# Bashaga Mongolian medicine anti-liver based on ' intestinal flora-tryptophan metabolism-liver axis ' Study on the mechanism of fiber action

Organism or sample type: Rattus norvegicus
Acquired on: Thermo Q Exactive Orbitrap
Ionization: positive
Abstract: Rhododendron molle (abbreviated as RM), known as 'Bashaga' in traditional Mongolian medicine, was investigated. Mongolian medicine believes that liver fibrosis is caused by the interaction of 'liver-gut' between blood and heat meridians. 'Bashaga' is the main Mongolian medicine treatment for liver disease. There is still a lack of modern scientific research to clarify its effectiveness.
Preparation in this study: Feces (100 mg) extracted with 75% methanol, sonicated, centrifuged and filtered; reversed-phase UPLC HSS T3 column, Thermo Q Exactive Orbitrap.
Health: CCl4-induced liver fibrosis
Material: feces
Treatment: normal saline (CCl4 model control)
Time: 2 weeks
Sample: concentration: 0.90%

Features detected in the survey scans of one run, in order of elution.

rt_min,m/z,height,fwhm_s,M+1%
7.33,291.196,3.1e5,17,-
7.33,663.357,3.0e5,11,-
7.33,296.146,2.9e5,11,-
7.33,641.403,2.3e5,11,-
7.33,309.206,2.3e5,9,-
7.33,471.298,2.2e5,26,-
7.33,315.194,1.9e5,15,-
7.33,140.951,1.7e5,50,-
7.37,310.238,3.5e5,22,-
7.37,110.522,2.2e5,9,-
7.41,349.235,1.1e6,11,20
7.41,327.253,1.3e5,17,-
7.44,465.165,1.8e6,9,-
7.44,470.297,1.5e6,28,-
7.44,297.243,1.3e6,11,18
7.44,443.353,1.2e6,11,33
7.44,293.248,8.9e5,24,21
7.44,309.243,8.1e5,11,19
7.44,488.241,7.0e5,7,-
7.44,460.210,7.0e5,9,-
7.44,491.275,3.8e5,22,-
7.44,483.345,3.8e5,9,-
7.44,344.280,3.4e5,9,-
7.44,374.327,2.3e5,9,-
7.44,483.308,2.2e5,13,-
7.44,433.332,2.2e5,35,-
7.44,303.232,2.1e5,15,-
7.44,300.272,2.0e5,9,-
7.44,201.235,1.9e5,28,-
7.44,461.363,1.7e5,22,-
7.44,162.055,1.5e5,22,-
7.48,311.258,1.6e6,9,-
7.48,415.321,7.9e5,11,35
7.48,370.295,6.7e5,7,-
7.48,261.222,5.8e5,11,-
7.48,459.347,4.3e5,11,-
7.48,186.076,3.4e5,9,-
7.48,126.055,1.9e5,17,-
7.52,295.263,1.2e6,15,-
7.52,428.374,9.7e5,9,31
7.52,401.342,6.5e5,11,-
7.52,556.370,4.0e5,13,-
7.52,243.211,2.2e5,15,-
7.52,662.529,2.0e5,11,-
7.55,397.311,3.7e5,13,-
7.55,387.290,3.3e5,13,-
7.55,195.994,2.8e5,184,-
7.55,919.567,1.6e5,9,130
7.59,439.321,2.0e6,11,23
7.59,455.352,9.2e5,11,-
7.59,457.332,9.1e5,20,27
7.59,545.405,7.4e5,7,-
7.59,502.291,5.4e5,9,-
7.59,417.337,4.0e5,20,-
7.59,369.279,2.1e5,9,-
7.59,360.730,1.8e5,24,-
7.59,389.750,1.7e5,20,-
7.59,473.363,1.5e5,9,-
7.63,333.204,8.4e5,9,-
7.63,554.421,8.3e5,11,44
7.63,144.066,8.2e5,11,-
7.63,481.329,2.5e5,24,-
7.63,485.326,1.4e5,11,-
7.63,418.772,1.4e5,28,-
7.66,321.243,9.0e5,11,18
7.66,331.285,3.9e5,9,-
7.66,565.274,3.2e5,13,-
7.66,132.035,2.8e5,52,-
7.66,201.236,2.6e5,26,-
7.66,948.537,2.3e5,15,-
7.66,317.269,1.7e5,18,-
7.66,181.988,1.5e5,37,-
7.66,132.166,1.4e5,85,-
7.70,659.354,6.9e5,15,38
7.70,441.373,5.8e5,15,31
7.70,543.292,5.7e5,13,-
7.70,355.263,4.5e5,13,-
7.70,371.280,4.3e5,22,-
7.70,385.347,4.2e5,13,-
7.70,307.227,3.9e5,13,-
7.70,501.304,2.9e5,11,-
7.70,110.522,2.7e5,44,-
7.70,166.991,2.6e5,139,-
7.70,130.164,2.4e5,109,-
7.70,211.112,1.6e5,15,-
7.73,233.190,2.1e6,9,-
7.73,177.164,2.0e6,9,-
7.73,441.337,2.0e6,9,37
7.73,391.336,1.9e6,9,-
7.73,468.309,1.8e6,11,-
7.73,175.148,1.8e6,11,-
7.73,271.227,1.8e6,9,-
7.73,189.164,1.7e6,9,-
7.73,221.190,1.6e6,6,-
7.73,219.175,1.6e6,9,-
7.73,187.148,1.4e6,9,-
7.73,201.164,1.4e6,9,-
7.73,245.190,1.4e6,6,-
7.73,215.180,1.4e6,9,-
7.73,203.180,1.2e6,9,-
